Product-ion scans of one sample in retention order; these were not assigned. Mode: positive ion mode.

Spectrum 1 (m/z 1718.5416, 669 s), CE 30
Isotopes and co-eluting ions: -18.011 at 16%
x=73.2204 y=5; x=95.0855 y=5; x=114.0058 y=4; x=195.8484 y=5; x=235.7504 y=4; x=304.1864 y=11; x=304.2273 y=17; x=385.7808 y=6; x=601.5193 y=6; x=711.0968 y=7; x=857.7599 y=55; x=858.7574 y=51; x=883.7710 y=100; x=884.7780 y=97

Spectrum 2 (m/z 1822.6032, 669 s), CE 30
x=81.0699 y=4; x=95.0851 y=11; x=97.1009 y=3; x=109.1008 y=3; x=189.7535 y=3; x=304.2161 y=14; x=603.5327 y=3; x=625.5118 y=6; x=627.5326 y=6; x=628.5341 y=3; x=631.5615 y=5; x=653.5443 y=14; x=883.7560 y=9; x=884.7781 y=3; x=909.7869 y=61; x=910.7922 y=70; x=935.5964 y=4; x=935.8039 y=91; x=936.8059 y=100; x=961.8069 y=13; x=962.8300 y=18; x=1346.9861 y=3

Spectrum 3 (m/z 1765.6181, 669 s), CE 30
x=71.0857 y=13; x=81.0699 y=16; x=83.0854 y=20; x=85.1010 y=4; x=95.0853 y=20; x=97.1009 y=12; x=109.1010 y=7; x=121.1008 y=7; x=123.1172 y=5; x=265.2521 y=6; x=304.2249 y=8; x=577.5196 y=36; x=578.5203 y=17; x=579.5338 y=44; x=580.5345 y=18; x=603.5348 y=46; x=604.5377 y=25; x=605.5496 y=100; x=606.5526 y=55; x=631.5596 y=14; x=761.3213 y=4; x=1233.0710 y=4

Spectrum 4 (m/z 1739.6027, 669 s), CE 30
x=83.0856 y=11; x=85.1008 y=9; x=95.0855 y=18; x=109.1008 y=15; x=113.5280 y=9; x=121.3964 y=9; x=127.0077 y=10; x=298.6021 y=9; x=304.2229 y=49; x=314.4094 y=10; x=400.3207 y=11; x=551.5042 y=14; x=577.5208 y=72; x=578.5234 y=36; x=579.5333 y=98; x=580.5362 y=45; x=605.5482 y=100; x=606.5525 y=41; x=714.1755 y=14; x=1010.1441 y=10

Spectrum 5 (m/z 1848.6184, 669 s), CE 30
x=70.0436 y=6; x=123.1356 y=8; x=194.3086 y=7; x=235.2296 y=8; x=304.2029 y=37; x=370.9187 y=8; x=711.1378 y=9; x=909.7841 y=36; x=910.7880 y=34; x=935.8071 y=61; x=936.8005 y=73; x=961.8165 y=82; x=962.8192 y=100; x=987.8118 y=9; x=1356.5524 y=8; x=1542.3568 y=9

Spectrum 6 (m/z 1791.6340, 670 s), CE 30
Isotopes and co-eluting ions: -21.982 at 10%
x=71.0857 y=9; x=81.0702 y=8; x=83.0856 y=16; x=95.0856 y=16; x=97.1014 y=11; x=109.1014 y=12; x=121.1006 y=9; x=135.1170 y=9; x=257.5795 y=8; x=304.1827 y=12; x=304.2262 y=34; x=378.0074 y=8; x=433.4596 y=9; x=577.5181 y=10; x=579.5272 y=8; x=603.5357 y=53; x=604.5383 y=38; x=605.5521 y=100; x=606.5494 y=42; x=631.5668 y=10; x=755.6918 y=9; x=1151.7930 y=8

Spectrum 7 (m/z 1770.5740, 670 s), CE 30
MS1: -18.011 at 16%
x=77.8721 y=5; x=83.0853 y=5; x=95.0853 y=4; x=149.8423 y=5; x=304.2069 y=28; x=357.6039 y=4; x=605.5508 y=7; x=713.9961 y=5; x=883.7715 y=59; x=884.7759 y=58; x=909.7836 y=87; x=910.7901 y=100; x=935.7950 y=8

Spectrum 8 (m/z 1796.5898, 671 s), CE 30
x=77.1419 y=3; x=81.0700 y=4; x=87.6246 y=3; x=134.1183 y=3; x=145.2678 y=3; x=252.9905 y=3; x=304.2111 y=18; x=415.7621 y=4; x=595.3149 y=4; x=627.5310 y=5; x=628.5360 y=3; x=819.7830 y=4; x=883.7692 y=19; x=884.7715 y=17; x=909.7873 y=100; x=910.7886 y=95; x=935.8105 y=32; x=936.8148 y=24; x=1122.1921 y=4; x=1122.9926 y=4; x=1527.2653 y=3

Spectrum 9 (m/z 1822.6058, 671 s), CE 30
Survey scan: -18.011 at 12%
x=79.8020 y=8; x=304.2017 y=58; x=396.3608 y=9; x=714.1699 y=10; x=909.7870 y=76; x=910.7856 y=54; x=935.8003 y=97; x=936.8016 y=100; x=961.8210 y=15; x=962.8193 y=31

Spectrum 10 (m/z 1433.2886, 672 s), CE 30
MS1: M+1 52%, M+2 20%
x=192.9854 y=10; x=304.2223 y=32; x=710.9402 y=12; x=727.6375 y=100; x=728.6439 y=91

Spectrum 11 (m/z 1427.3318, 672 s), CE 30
x=121.1007 y=32; x=157.1331 y=24; x=304.2222 y=100; x=367.3365 y=46; x=699.9009 y=24; x=711.4454 y=32

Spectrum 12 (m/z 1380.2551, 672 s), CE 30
x=137.1133 y=12; x=304.2208 y=46; x=337.8730 y=11; x=536.4047 y=14; x=556.7000 y=12; x=669.0086 y=15; x=710.9440 y=13; x=727.6331 y=100; x=728.6472 y=82

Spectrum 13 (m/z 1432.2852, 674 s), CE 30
x=76.0529 y=7; x=103.8729 y=7; x=173.9707 y=8; x=304.2014 y=34; x=355.9749 y=7; x=361.3080 y=15; x=402.3461 y=8; x=711.8276 y=8; x=727.6355 y=100; x=728.6414 y=98; x=761.4713 y=9; x=1102.4072 y=8; x=1221.2476 y=9

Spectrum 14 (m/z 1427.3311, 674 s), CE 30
x=125.8650 y=17; x=191.9636 y=22; x=304.1961 y=86; x=367.1684 y=20; x=367.3362 y=100; x=567.0871 y=23; x=609.7365 y=21; x=1043.8778 y=20

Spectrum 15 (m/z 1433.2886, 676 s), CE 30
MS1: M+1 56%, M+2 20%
x=304.2209 y=95; x=582.5637 y=21; x=711.8583 y=20; x=727.6337 y=100; x=728.6359 y=91; x=946.5905 y=21; x=1197.2117 y=24

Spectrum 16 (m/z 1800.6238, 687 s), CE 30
x=95.0854 y=7; x=97.1011 y=5; x=111.0284 y=4; x=144.3998 y=4; x=144.9657 y=4; x=304.2072 y=29; x=308.2113 y=4; x=334.9656 y=4; x=714.0922 y=8; x=885.7783 y=21; x=886.7861 y=19; x=911.8053 y=94; x=912.8091 y=100; x=937.8245 y=52; x=938.8261 y=54

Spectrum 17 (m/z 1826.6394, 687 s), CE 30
x=77.7416 y=3; x=95.2618 y=3; x=120.6170 y=3; x=128.4247 y=3; x=152.7274 y=3; x=164.0185 y=3; x=205.3443 y=3; x=304.2024 y=25; x=605.5451 y=4; x=627.5382 y=6; x=633.5745 y=4; x=714.1599 y=7; x=911.8017 y=65; x=912.8083 y=59; x=937.8217 y=85; x=938.8249 y=100; x=963.8257 y=20; x=964.8420 y=24; x=1401.5951 y=4; x=1761.1410 y=4

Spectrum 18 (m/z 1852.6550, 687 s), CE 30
x=75.0830 y=7; x=81.0695 y=7; x=83.4404 y=7; x=100.6488 y=6; x=107.3392 y=8; x=117.6689 y=8; x=124.0921 y=7; x=124.9494 y=8; x=304.1923 y=16; x=384.2572 y=8; x=452.1085 y=9; x=527.3665 y=8; x=711.1016 y=8; x=911.8025 y=30; x=912.8035 y=40; x=937.8175 y=100; x=938.8215 y=95; x=963.8344 y=72; x=964.8372 y=76; x=1600.3015 y=9

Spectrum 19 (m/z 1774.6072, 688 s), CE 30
x=78.6506 y=5; x=91.0210 y=5; x=92.5675 y=5; x=109.1007 y=5; x=118.3358 y=4; x=168.7682 y=5; x=200.8228 y=6; x=304.2276 y=11; x=440.5896 y=5; x=624.0093 y=5; x=711.1050 y=7; x=711.5860 y=6; x=749.2807 y=6; x=885.7882 y=60; x=886.7938 y=52; x=911.8029 y=94; x=912.8040 y=100; x=1598.6302 y=6

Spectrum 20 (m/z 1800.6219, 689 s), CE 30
x=71.0854 y=4; x=71.7055 y=3; x=73.2208 y=3; x=75.5493 y=3; x=204.1641 y=4; x=251.1041 y=4; x=304.2268 y=12; x=356.8985 y=4; x=511.8919 y=4; x=549.2053 y=4; x=627.5323 y=7; x=629.5486 y=5; x=885.7838 y=18; x=886.7834 y=14; x=911.8038 y=100; x=912.6116 y=4; x=912.8062 y=89; x=937.8161 y=33; x=938.8200 y=32; x=1159.7635 y=4; x=1300.0596 y=4; x=1564.1998 y=4

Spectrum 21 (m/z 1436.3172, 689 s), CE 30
x=106.8836 y=9; x=122.9737 y=11; x=250.8049 y=11; x=304.1886 y=31; x=304.2305 y=40; x=346.1520 y=11; x=361.3091 y=100; x=362.3117 y=37; x=713.4482 y=19; x=780.0278 y=13; x=1194.6514 y=11

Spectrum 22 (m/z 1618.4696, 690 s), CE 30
x=93.9360 y=18; x=101.5826 y=19; x=116.1294 y=21; x=140.3307 y=18; x=140.5733 y=17; x=166.7936 y=18; x=170.5008 y=19; x=304.2157 y=100; x=335.7361 y=20; x=409.1317 y=21; x=711.0670 y=20; x=892.0804 y=23; x=911.7961 y=27; x=912.8093 y=83

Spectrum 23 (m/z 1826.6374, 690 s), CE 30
x=78.0842 y=6; x=95.0857 y=7; x=107.1589 y=7; x=133.5296 y=7; x=149.5123 y=6; x=304.2292 y=15; x=580.1072 y=7; x=911.8028 y=71; x=912.8144 y=55; x=937.8137 y=93; x=938.8192 y=100; x=963.8273 y=14; x=964.8288 y=29; x=1245.2347 y=6; x=1580.5447 y=7

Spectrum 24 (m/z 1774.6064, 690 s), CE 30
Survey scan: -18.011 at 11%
x=125.4778 y=12; x=186.1787 y=12; x=304.2053 y=84; x=418.2134 y=12; x=436.8740 y=13; x=714.0092 y=17; x=885.7881 y=58; x=886.7830 y=77; x=911.8098 y=91; x=912.8016 y=100; x=957.4133 y=12

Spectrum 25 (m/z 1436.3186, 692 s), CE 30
x=81.0700 y=3; x=103.9030 y=3; x=304.1994 y=12; x=361.3077 y=100; x=362.3094 y=28; x=729.6477 y=7; x=730.6520 y=8; x=1206.7565 y=3

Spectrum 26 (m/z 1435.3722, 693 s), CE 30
x=80.9118 y=15; x=147.1172 y=26; x=304.1996 y=73; x=369.3523 y=93; x=370.3540 y=100; x=371.3571 y=30; x=509.6047 y=14; x=711.0116 y=19

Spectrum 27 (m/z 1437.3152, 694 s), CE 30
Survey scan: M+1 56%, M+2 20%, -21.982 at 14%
x=81.0690 y=4; x=304.1923 y=3; x=361.3070 y=18; x=362.3110 y=5; x=729.6514 y=100; x=730.6547 y=96

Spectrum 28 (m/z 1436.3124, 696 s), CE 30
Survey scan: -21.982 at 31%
x=81.0690 y=4; x=304.2123 y=3; x=361.3073 y=18; x=362.3102 y=5; x=369.3504 y=2; x=729.6517 y=100; x=730.6550 y=93

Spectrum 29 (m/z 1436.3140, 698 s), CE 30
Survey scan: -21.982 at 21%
x=81.0689 y=4; x=147.1170 y=3; x=304.2051 y=4; x=361.3072 y=19; x=362.3115 y=5; x=369.3510 y=3; x=729.6521 y=99; x=730.6550 y=100

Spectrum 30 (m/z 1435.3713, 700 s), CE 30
x=169.2003 y=17; x=282.7480 y=21; x=304.2119 y=100; x=369.3532 y=34; x=370.3536 y=69; x=371.3590 y=73; x=612.8156 y=19; x=710.9060 y=22; x=711.9778 y=21; x=1059.9281 y=19; x=1290.1737 y=23

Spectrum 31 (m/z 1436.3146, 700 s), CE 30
x=304.2161 y=7; x=361.3072 y=15; x=362.3104 y=10; x=729.6517 y=48; x=730.6546 y=100; x=731.6586 y=50

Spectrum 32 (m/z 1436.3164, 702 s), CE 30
x=76.9506 y=3; x=111.0706 y=3; x=158.0041 y=3; x=284.7437 y=3; x=304.1921 y=8; x=304.2317 y=7; x=361.3079 y=20; x=369.3515 y=4; x=711.8860 y=4; x=729.6519 y=88; x=730.6549 y=100

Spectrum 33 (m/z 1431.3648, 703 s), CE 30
x=82.0725 y=14; x=82.1110 y=13; x=113.9579 y=16; x=161.1317 y=17; x=211.8320 y=14; x=253.8439 y=14; x=304.1905 y=28; x=304.2296 y=32; x=369.3529 y=100; x=370.3529 y=19; x=624.3124 y=16; x=1064.0870 y=15; x=1205.2777 y=16; x=1305.0173 y=17

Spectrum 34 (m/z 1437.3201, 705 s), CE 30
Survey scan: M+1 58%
x=88.9521 y=3; x=184.9521 y=4; x=304.2206 y=13; x=361.3058 y=16; x=634.6222 y=4; x=729.6530 y=100; x=730.6545 y=93; x=830.1622 y=4; x=1016.0787 y=5; x=1150.3333 y=4; x=1420.9248 y=6

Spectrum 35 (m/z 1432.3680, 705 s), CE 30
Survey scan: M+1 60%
x=74.9136 y=16; x=112.0361 y=18; x=304.2015 y=92; x=317.8857 y=20; x=369.3510 y=100; x=586.1379 y=23; x=711.1371 y=29; x=745.8856 y=22; x=1179.6581 y=18

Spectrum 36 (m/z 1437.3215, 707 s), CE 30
x=304.1873 y=32; x=304.2283 y=51; x=423.1794 y=18; x=458.3571 y=20; x=729.6493 y=100; x=730.6514 y=100

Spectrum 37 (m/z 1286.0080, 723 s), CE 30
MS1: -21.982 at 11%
x=142.8843 y=4; x=160.1974 y=3; x=187.2193 y=3; x=264.7507 y=3; x=304.1982 y=8; x=304.2310 y=3; x=333.6623 y=3; x=590.7844 y=3; x=917.6636 y=68; x=1131.6177 y=3; x=1286.0059 y=100

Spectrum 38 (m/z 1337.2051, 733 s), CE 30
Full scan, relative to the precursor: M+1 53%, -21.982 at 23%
x=73.9025 y=2; x=304.2104 y=12; x=322.2706 y=2; x=1169.2062 y=3; x=1337.2057 y=100

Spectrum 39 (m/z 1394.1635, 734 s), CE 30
x=72.8810 y=5; x=80.9479 y=100; x=88.0662 y=6; x=304.1970 y=25; x=337.7426 y=7; x=534.2181 y=6; x=732.8905 y=7; x=939.2922 y=7; x=1220.8472 y=8

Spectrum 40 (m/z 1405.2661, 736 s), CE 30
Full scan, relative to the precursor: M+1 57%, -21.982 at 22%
x=116.1113 y=5; x=128.9481 y=5; x=231.0040 y=5; x=277.1755 y=5; x=304.2258 y=10; x=677.2050 y=5; x=1090.4409 y=5; x=1183.4973 y=6; x=1405.2665 y=100

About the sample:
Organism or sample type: Homo sapiens
Mass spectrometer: Thermo Q Exactive HF hybrid Orbitrap
Sample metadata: method: reversed phase C18, positive mode; mass range: highmz; genotype: HADHA mutant; material: iPSC-derived cardiomyocytes; treatment: fatty acid supplementation; time: 6 days
Project: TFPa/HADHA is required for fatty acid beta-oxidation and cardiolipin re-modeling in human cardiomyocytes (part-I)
